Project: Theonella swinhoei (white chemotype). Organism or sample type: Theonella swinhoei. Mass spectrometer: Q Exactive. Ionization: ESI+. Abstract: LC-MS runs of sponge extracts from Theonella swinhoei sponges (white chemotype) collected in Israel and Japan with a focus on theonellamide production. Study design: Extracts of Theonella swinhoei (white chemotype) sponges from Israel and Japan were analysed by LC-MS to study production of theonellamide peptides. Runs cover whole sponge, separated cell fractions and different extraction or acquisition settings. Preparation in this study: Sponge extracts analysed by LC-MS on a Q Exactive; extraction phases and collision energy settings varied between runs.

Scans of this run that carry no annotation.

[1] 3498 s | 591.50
mass/charge rel_int
175.133 55
219.211 26
256.263 27
285.009 52
310.310 84
313.273 34
325.273 31
327.288 57
355.069 34
413.265 37
441.297 78
442.300 25
575.505 30
591.495 100

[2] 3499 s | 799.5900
mass/charge rel_int
227.201 34
233.174 100
279.159 59
389.251 47
413.265 47
447.294 51
505.335 59
563.376 60
621.420 64
679.460 68
737.504 77
795.542 73
796.545 35
797.542 54

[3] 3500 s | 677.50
mass/charge rel_int
233.175 50
264.268 16
283.261 16
303.304 59
304.308 20
321.315 59
322.318 20
338.341 100
339.345 39
340.357 41
447.294 19
505.333 23
563.379 19
621.419 24

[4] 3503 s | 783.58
mass/charge rel_int
233.175 6
301.141 9
389.250 5
393.297 100
394.301 23
395.304 3
413.266 47
414.269 14
447.293 7
505.334 6
563.377 6
621.418 7
679.460 6
737.502 6

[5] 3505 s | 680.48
mass/charge rel_int
233.174 9
259.242 17
361.274 12
439.203 14
440.206 4
495.266 100
496.269 36
497.272 4
551.328 73
552.332 30
553.336 6
607.391 23
608.394 10
647.504 4

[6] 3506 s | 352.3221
mass/charge rel_int
57.071 42
67.055 51
69.071 48
71.086 36
81.071 93
83.086 45
95.086 100
97.102 34
107.086 16
109.102 62
121.102 21
123.117 28
130.159 15
135.117 19

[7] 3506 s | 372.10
mass/charge rel_int
111.044 59
129.055 80
130.058 6
147.065 15
268.263 11
268.977 12
285.009 100
286.010 29
287.007 20
299.062 9
343.080 5
355.070 20
356.070 7
357.067 5

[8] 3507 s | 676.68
mass/charge rel_int
233.174 29
264.268 9
282.278 9
303.304 55
304.307 19
321.315 56
322.318 17
338.341 100
339.345 29
340.357 33
447.293 10
505.333 12
563.377 11
621.418 12

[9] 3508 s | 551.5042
mass/charge rel_int
55.055 19
57.034 18
57.071 100
59.050 97
67.055 33
69.071 48
71.086 92
81.070 72
83.086 60
85.102 50
95.086 93
97.102 42
109.102 55
123.117 23

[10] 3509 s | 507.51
mass/charge rel_int
149.023 100
149.132 44
163.148 29
191.179 34
209.190 18
219.211 59
229.216 19
237.221 23
313.204 20
368.352 21
417.251 17
429.319 28
431.266 28
505.335 36

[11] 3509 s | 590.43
mass/charge rel_int
163.148 26
175.133 37
219.211 35
237.221 22
253.141 17
290.283 21
310.310 25
313.273 54
314.277 58
315.279 31
413.266 35
441.297 100
442.300 29
553.510 46

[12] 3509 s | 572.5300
mass/charge rel_int
175.133 12
182.190 18
283.263 10
299.258 92
300.261 22
311.258 9
313.273 100
314.277 44
413.266 8
535.472 12
537.487 95
538.491 39
539.493 8
552.506 12

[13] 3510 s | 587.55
mass/charge rel_int
175.133 4
239.237 5
257.247 4
283.262 3
299.257 4
313.273 100
314.277 27
315.279 4
327.289 4
413.266 4
551.503 50
552.507 24
553.510 6
585.288 15

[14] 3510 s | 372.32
mass/charge rel_int
111.044 52
129.055 68
130.058 5
147.065 12
268.263 11
268.978 12
285.009 100
286.010 30
287.007 20
299.062 8
343.080 4
355.069 19
356.070 8
357.068 6

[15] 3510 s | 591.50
mass/charge rel_int
175.133 44
219.211 15
233.174 20
256.263 17
285.009 28
299.062 13
310.310 58
313.273 28
327.289 29
353.127 13
355.069 21
413.265 17
441.297 18
591.495 100

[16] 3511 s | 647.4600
mass/charge rel_int
189.164 2
259.242 4
291.114 5
347.177 12
348.179 3
363.289 2
385.228 5
391.284 4
403.240 1
441.291 25
442.294 9
591.397 7
592.401 3
647.458 100

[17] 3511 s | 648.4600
mass/charge rel_int
189.164 5
259.242 11
291.114 8
312.325 4
347.177 20
348.180 5
363.290 7
385.228 8
391.284 10
441.291 43
442.294 16
591.396 11
592.399 6
648.461 100

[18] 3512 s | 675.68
mass/charge rel_int
227.200 9
233.174 28
283.261 11
303.304 58
304.307 15
321.315 58
322.318 15
338.341 100
339.345 29
340.356 20
447.293 9
563.377 10
621.418 11
673.339 17

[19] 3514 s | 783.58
mass/charge rel_int
233.174 5
301.141 8
389.251 4
393.297 100
394.300 26
395.304 3
413.266 49
414.269 14
447.292 5
505.334 5
563.376 5
621.418 5
679.459 5
737.499 5

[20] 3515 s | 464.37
mass/charge rel_int
133.086 7
135.117 8
149.023 100
149.132 6
167.034 12
299.062 5
313.203 10
328.179 6
331.215 7
359.028 18
360.028 11
361.027 8
385.293 13
389.218 14

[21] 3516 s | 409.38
mass/charge rel_int
119.086 2
121.101 3
123.117 3
130.159 3
133.101 2
135.117 4
137.132 2
147.117 4
149.023 100
149.132 3
150.027 10
161.132 2
167.034 10
329.321 2

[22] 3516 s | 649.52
mass/charge rel_int
259.242 10
291.114 6
312.325 3
347.177 14
348.180 5
363.289 5
385.229 6
391.284 10
441.291 30
442.295 11
591.397 7
592.400 5
647.458 100
649.517 14

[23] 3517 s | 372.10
mass/charge rel_int
111.044 56
129.055 81
130.058 6
147.065 13
268.263 10
268.977 13
285.009 100
286.010 28
287.007 19
299.061 8
343.081 5
355.069 18
356.070 8
357.067 6

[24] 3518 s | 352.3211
mass/charge rel_int
57.071 43
67.055 47
69.071 47
71.086 37
81.070 95
83.086 45
93.070 16
95.086 100
97.102 33
107.086 15
109.102 58
121.101 23
123.117 30
135.117 18

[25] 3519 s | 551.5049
mass/charge rel_int
57.034 16
57.071 70
59.050 100
67.055 22
69.071 36
71.086 63
81.070 48
83.086 42
85.102 39
87.045 17
95.086 61
97.102 29
109.102 31
117.091 16

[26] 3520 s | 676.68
mass/charge rel_int
233.174 33
264.269 11
283.262 10
303.304 55
304.307 17
321.315 59
322.318 15
338.341 100
339.344 30
340.357 32
447.292 11
505.335 13
563.377 12
621.417 16

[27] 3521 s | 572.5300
mass/charge rel_int
175.133 13
182.190 25
283.263 10
299.258 96
300.261 22
313.273 100
314.277 34
413.266 9
535.472 15
536.474 7
537.488 87
538.491 39
539.493 7
552.507 8

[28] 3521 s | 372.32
mass/charge rel_int
111.044 66
129.055 92
130.058 7
147.065 17
268.263 13
268.978 12
285.009 100
286.010 29
287.007 20
299.061 9
343.081 7
355.070 17
356.070 7
357.067 5

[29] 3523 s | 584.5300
mass/charge rel_int
175.133 6
227.200 15
239.237 9
257.247 5
283.262 4
285.242 4
299.258 20
311.258 9
313.273 100
325.273 13
327.288 8
549.488 25
550.491 11
551.503 98

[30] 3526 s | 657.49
mass/charge rel_int
227.200 50
233.175 100
283.263 54
309.278 39
313.273 46
341.304 27
389.252 31
413.265 34
447.293 39
505.335 34
551.503 33
563.377 44
621.417 38
655.386 34

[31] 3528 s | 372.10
mass/charge rel_int
111.044 61
129.055 90
130.058 6
147.065 14
268.263 12
268.977 13
285.009 100
286.009 30
287.007 18
299.062 9
343.081 5
355.069 17
356.070 7
357.067 6

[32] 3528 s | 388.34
mass/charge rel_int
111.044 54
129.055 100
130.058 7
133.086 20
147.065 31
177.112 5
257.247 44
258.251 11
285.009 20
286.009 5
299.061 6
355.069 18
356.069 7
357.067 5

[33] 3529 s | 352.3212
mass/charge rel_int
57.071 46
67.055 47
69.071 48
71.086 40
81.070 93
83.086 45
93.070 15
95.086 100
97.102 34
107.086 17
109.102 55
121.101 22
123.117 28
135.117 20

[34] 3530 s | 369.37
mass/charge rel_int
109.102 4
111.044 53
129.055 77
135.117 4
147.065 12
147.117 5
161.132 4
257.247 11
268.263 12
268.978 11
285.009 100
299.061 8
303.019 3
355.069 24

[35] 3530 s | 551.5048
mass/charge rel_int
57.034 21
57.071 86
59.050 100
67.055 31
69.071 55
71.086 73
81.070 64
83.086 54
85.102 48
95.086 77
97.102 35
109.102 44
117.091 19
123.117 20

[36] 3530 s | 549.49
mass/charge rel_int
157.122 28
163.148 24
175.133 69
193.013 37
210.185 35
219.211 60
237.220 34
239.236 29
305.138 100
313.202 24
335.116 25
353.127 53
413.266 77
549.489 60

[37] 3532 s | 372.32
mass/charge rel_int
111.044 27
129.055 38
147.065 7
268.263 5
268.977 12
269.978 4
285.009 100
286.010 30
287.007 21
288.007 4
299.061 9
355.069 20
356.070 10
357.068 6

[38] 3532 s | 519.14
mass/charge rel_int
149.045 17
149.132 15
167.055 15
175.133 18
177.112 20
299.061 100
300.062 29
301.058 14
313.204 18
344.976 24
413.265 36
414.269 13
428.269 14
517.370 15

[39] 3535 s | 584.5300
mass/charge rel_int
175.133 7
227.200 20
239.237 7
299.258 19
311.258 26
312.262 6
313.273 94
314.276 8
325.273 17
326.276 7
327.288 10
549.488 43
550.491 20
551.503 100

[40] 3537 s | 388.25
mass/charge rel_int
111.044 57
129.055 100
130.058 6
133.086 22
147.065 29
177.112 6
257.247 42
258.251 10
285.009 23
286.009 6
299.061 7
355.070 20
356.070 7
357.067 5

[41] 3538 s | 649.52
mass/charge rel_int
189.164 3
259.242 6
291.114 5
312.326 4
347.177 14
348.180 5
363.289 4
385.229 5
391.284 6
441.291 29
442.295 12
591.396 7
592.402 4
647.458 100

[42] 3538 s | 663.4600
mass/charge rel_int
227.200 6
233.174 11
439.203 28
440.206 9
447.293 5
495.266 100
496.269 38
497.272 6
505.334 6
551.328 29
552.332 13
563.377 6
607.390 6
621.417 7

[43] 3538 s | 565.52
mass/charge rel_int
173.078 9
282.278 21
301.141 25
310.309 19
311.259 10
313.273 12
325.273 9
413.266 100
414.269 43
415.272 8
425.828 7
481.818 8
549.488 15
563.376 13

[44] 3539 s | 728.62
mass/charge rel_int
233.175 100
309.279 44
313.201 28
340.358 24
389.250 42
393.297 67
413.265 33
447.292 43
474.415 29
505.335 50
563.376 53
621.418 58
679.458 45
726.646 93

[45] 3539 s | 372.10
mass/charge rel_int
111.044 36
129.055 51
130.058 4
147.065 9
167.055 3
268.263 8
268.978 13
285.009 100
286.010 29
287.007 19
299.061 9
355.070 21
356.070 8
357.067 6

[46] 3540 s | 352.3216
mass/charge rel_int
57.071 41
67.055 48
69.071 49
71.086 33
81.070 85
83.086 42
93.070 14
95.086 100
97.102 33
107.086 14
109.102 58
121.101 19
123.117 28
135.117 19

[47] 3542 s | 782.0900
mass/charge rel_int
227.200 5
233.174 7
301.140 10
389.251 5
393.297 100
394.300 11
413.265 56
414.269 7
447.291 8
505.334 8
563.376 8
621.418 8
679.458 8
737.502 9

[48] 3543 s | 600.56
mass/charge rel_int
175.133 11
299.258 15
311.258 10
313.273 100
314.277 24
325.273 37
326.277 11
327.289 46
328.293 11
537.487 36
563.503 24
564.506 16
565.519 92
566.522 42

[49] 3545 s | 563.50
mass/charge rel_int
163.148 3
171.006 2
173.078 10
189.016 4
219.211 3
237.220 2
282.279 7
301.140 22
302.145 4
310.310 6
413.266 100
414.269 30
415.274 5
563.500 2

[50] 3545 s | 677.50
mass/charge rel_int
233.175 31
264.268 15
283.262 13
303.304 59
304.307 18
321.315 59
322.318 16
338.341 100
339.345 34
340.357 41
447.293 14
505.334 15
563.375 15
621.417 17

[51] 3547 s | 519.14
mass/charge rel_int
149.045 18
149.132 13
167.055 17
175.133 12
177.112 19
225.043 11
299.061 100
300.062 27
301.060 14
313.204 13
344.976 28
359.028 10
413.265 27
517.369 13

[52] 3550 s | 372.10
mass/charge rel_int
111.044 61
129.055 83
130.058 6
147.065 16
268.263 11
268.978 14
285.009 100
286.010 30
287.007 20
299.061 8
343.081 6
355.070 19
356.070 9
357.067 6

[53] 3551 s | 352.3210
mass/charge rel_int
57.071 44
67.055 46
69.071 46
71.086 41
81.070 89
83.086 42
93.070 15
95.086 100
97.102 31
107.086 16
109.101 53
121.101 23
123.117 31
135.117 18

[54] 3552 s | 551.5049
mass/charge rel_int
57.034 18
57.071 66
59.050 100
67.055 22
69.071 50
71.086 60
81.071 61
83.086 52
85.102 36
95.086 84
97.102 34
109.102 43
117.091 16
123.117 21

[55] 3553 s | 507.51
mass/charge rel_int
149.023 100
149.132 33
153.127 18
163.148 21
167.034 14
191.179 24
209.190 15
219.211 42
229.216 15
237.221 21
313.203 17
429.316 18
431.263 15
505.334 29

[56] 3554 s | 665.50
mass/charge rel_int
233.174 8
259.242 33
311.294 17
359.028 22
361.273 10
363.289 51
439.203 31
440.206 11
495.265 100
496.269 47
497.272 10
551.328 27
552.332 16
649.519 13

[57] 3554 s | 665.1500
mass/charge rel_int
233.174 11
259.242 25
311.294 14
361.273 7
363.289 37
439.203 30
440.206 11
495.266 100
496.269 43
497.272 9
551.328 27
552.332 14
621.418 7
649.519 10

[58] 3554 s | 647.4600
mass/charge rel_int
189.164 2
259.241 2
291.114 4
312.326 2
347.177 11
348.180 2
385.229 4
391.284 2
403.240 2
441.291 24
442.295 7
591.395 6
592.400 3
647.458 100

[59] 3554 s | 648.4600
mass/charge rel_int
189.164 4
259.242 4
291.114 8
312.326 5
347.176 21
348.179 5
385.228 7
391.284 5
403.239 3
441.291 44
442.294 17
591.395 12
592.400 6
648.461 100

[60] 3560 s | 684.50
mass/charge rel_int
149.023 22
175.133 41
177.164 59
187.112 28
189.164 22
259.242 80
260.245 19
261.257 38
361.274 23
363.289 100
364.293 21
446.384 47
460.355 27
649.519 19

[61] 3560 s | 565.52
mass/charge rel_int
173.078 11
175.133 7
282.278 20
301.140 27
302.144 7
310.309 21
407.816 7
413.266 100
414.269 42
415.272 8
425.828 8
481.817 10
549.486 12
563.378 12

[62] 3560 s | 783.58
mass/charge rel_int
233.174 6
301.141 9
389.251 7
393.297 100
394.300 26
413.266 47
414.269 13
447.292 9
505.334 8
563.376 8
621.418 8
679.459 8
680.463 4
737.501 8

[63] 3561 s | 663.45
mass/charge rel_int
227.200 5
233.174 8
439.203 27
440.206 8
447.292 4
495.265 100
496.268 36
497.272 6
505.334 5
551.328 29
552.331 12
563.375 5
607.390 4
621.417 5

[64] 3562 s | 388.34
mass/charge rel_int
111.044 61
112.048 4
129.055 100
130.058 7
133.086 27
147.065 38
177.112 7
285.009 22
286.010 6
299.062 5
313.204 4
355.069 19
356.070 7
357.067 6

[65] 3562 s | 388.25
mass/charge rel_int
111.044 55
129.055 100
130.058 7
133.086 24
147.065 39
177.112 7
223.063 8
225.042 7
285.009 33
286.009 10
299.061 10
355.069 33
356.070 13
357.067 9

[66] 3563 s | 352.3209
mass/charge rel_int
57.071 44
67.055 52
69.071 50
71.086 35
81.070 95
83.086 47
93.070 18
95.086 100
97.102 33
107.086 17
109.101 59
121.101 23
123.117 29
135.117 19

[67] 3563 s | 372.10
mass/charge rel_int
111.044 68
112.047 6
129.055 90
130.058 7
147.065 15
268.263 13
268.977 12
285.009 100
286.010 29
287.007 19
299.061 9
343.080 7
355.070 18
356.070 6

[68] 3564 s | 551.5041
mass/charge rel_int
57.034 18
57.071 43
59.050 100
67.055 15
69.071 29
71.086 38
81.070 36
83.086 33
85.102 22
87.045 15
95.086 47
97.102 27
109.101 30
117.091 16

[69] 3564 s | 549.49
mass/charge rel_int
163.148 38
175.133 73
193.013 33
210.185 56
219.210 62
237.221 43
282.279 35
296.294 32
305.138 100
353.128 33
413.265 86
414.269 40
447.294 33
549.489 67

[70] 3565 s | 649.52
mass/charge rel_int
259.242 6
291.114 6
312.326 3
347.177 15
348.180 4
363.289 5
385.228 5
391.284 8
441.291 30
442.294 12
591.396 7
592.401 3
647.458 100
649.522 8

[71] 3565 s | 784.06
mass/charge rel_int
233.174 8
283.262 8
301.141 9
309.278 8
393.297 100
394.300 28
413.265 50
414.269 15
447.292 10
505.334 10
563.375 10
621.418 10
679.459 10
737.500 9

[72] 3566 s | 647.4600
mass/charge rel_int
189.164 2
259.241 4
291.113 3
347.177 10
348.179 2
363.290 3
385.229 4
391.283 5
403.238 2
441.291 25
442.294 8
591.397 6
592.400 3
647.458 100

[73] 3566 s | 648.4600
mass/charge rel_int
189.163 5
259.242 10
291.114 8
312.326 4
347.176 24
348.179 5
363.289 5
385.229 7
391.284 11
441.291 46
442.295 16
591.396 12
592.399 6
648.461 100

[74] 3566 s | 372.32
mass/charge rel_int
111.044 55
129.055 74
130.058 6
147.065 13
268.263 10
268.977 13
285.009 100
286.009 32
287.007 21
299.062 8
343.080 5
355.069 19
356.070 8
357.067 5

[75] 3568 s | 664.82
mass/charge rel_int
233.174 12
311.293 12
359.027 6
439.203 30
440.206 9
447.293 6
495.265 100
496.268 41
497.272 9
505.334 6
551.328 29
552.332 14
563.377 6
621.419 6

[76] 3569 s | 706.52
mass/charge rel_int
227.200 100
233.174 88
283.262 38
338.341 29
447.292 33
453.218 33
495.265 78
505.334 39
551.327 61
563.377 33
579.355 49
621.418 41
637.391 29
679.460 40

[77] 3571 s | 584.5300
mass/charge rel_int
175.133 12
227.200 27
233.174 6
283.262 7
299.258 27
311.258 15
313.273 97
314.277 9
325.273 24
326.275 6
327.288 16
549.488 64
550.491 29
551.503 100

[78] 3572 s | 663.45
mass/charge rel_int
227.200 5
233.174 7
383.140 4
439.202 27
440.205 8
495.265 100
496.268 35
497.272 5
505.335 4
551.328 28
552.331 12
563.375 4
621.418 5
663.449 5

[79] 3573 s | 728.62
mass/charge rel_int
233.174 22
259.242 10
309.278 10
363.290 10
389.251 11
447.293 14
474.415 100
475.419 37
476.422 9
505.334 12
563.376 11
621.417 12
679.461 11
726.660 80

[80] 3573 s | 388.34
mass/charge rel_int
111.044 57
129.055 100
130.058 7
133.086 24
147.065 39
177.112 7
223.064 8
225.043 8
285.009 28
286.010 7
299.061 10
355.070 26
356.070 10
357.068 7

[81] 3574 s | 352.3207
mass/charge rel_int
57.071 48
59.050 35
67.055 45
69.071 52
71.086 38
76.076 24
81.070 84
83.086 50
87.044 30
95.086 100
97.102 41
101.060 41
109.102 61
123.117 29

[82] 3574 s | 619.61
mass/charge rel_int
265.252 40
282.279 89
283.262 20
284.294 58
303.304 42
321.315 53
338.341 100
339.344 22
340.356 15
413.264 37
447.293 20
505.333 19
563.377 20
617.438 19

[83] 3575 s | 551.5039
mass/charge rel_int
57.034 18
57.071 49
59.050 100
67.055 18
69.071 39
71.086 43
81.071 43
83.086 37
85.102 27
87.045 16
95.086 53
97.102 29
109.101 30
117.091 18

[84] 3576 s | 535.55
mass/charge rel_int
149.132 47
153.127 22
163.148 36
219.211 64
237.221 38
281.295 25
282.279 100
299.061 79
299.305 18
300.062 20
301.140 18
313.204 22
413.265 56
414.268 25

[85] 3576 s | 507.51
mass/charge rel_int
149.023 100
149.132 28
153.127 13
163.148 16
167.034 15
191.179 24
219.210 32
229.216 15
237.221 16
313.204 17
417.250 14
429.317 15
431.266 17
505.335 26

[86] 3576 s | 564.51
mass/charge rel_int
173.078 7
189.016 4
219.210 3
282.278 10
301.140 24
302.144 5
310.309 11
407.816 3
413.265 100
414.269 35
415.272 5
425.828 4
481.816 5
564.512 4

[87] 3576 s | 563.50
mass/charge rel_int
163.148 2
171.005 3
172.094 4
173.078 8
189.016 3
219.211 3
282.279 7
301.140 23
302.144 4
310.310 5
413.266 100
414.269 29
415.272 4
563.502 8

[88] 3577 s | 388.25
mass/charge rel_int
111.044 57
129.055 100
130.058 7
133.086 23
147.065 31
177.112 6
223.063 4
225.043 4
285.009 24
286.010 7
299.061 6
355.070 22
356.070 8
357.067 5

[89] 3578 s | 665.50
mass/charge rel_int
233.174 11
259.242 52
261.257 12
311.294 14
359.028 10
361.273 12
363.289 80
439.203 28
440.206 12
495.265 100
496.269 45
551.328 27
552.331 16
649.518 23

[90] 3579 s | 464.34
mass/charge rel_int
133.086 8
135.117 9
149.023 100
149.132 6
150.027 5
167.034 12
313.204 12
328.180 6
331.215 8
359.028 20
360.028 10
361.026 9
385.292 11
389.217 13

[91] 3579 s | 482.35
mass/charge rel_int
133.086 2
135.117 2
149.023 100
149.132 1
150.027 10
167.034 15
168.037 1
227.200 1
253.141 2
257.248 1
389.220 1
391.217 1
480.513 2
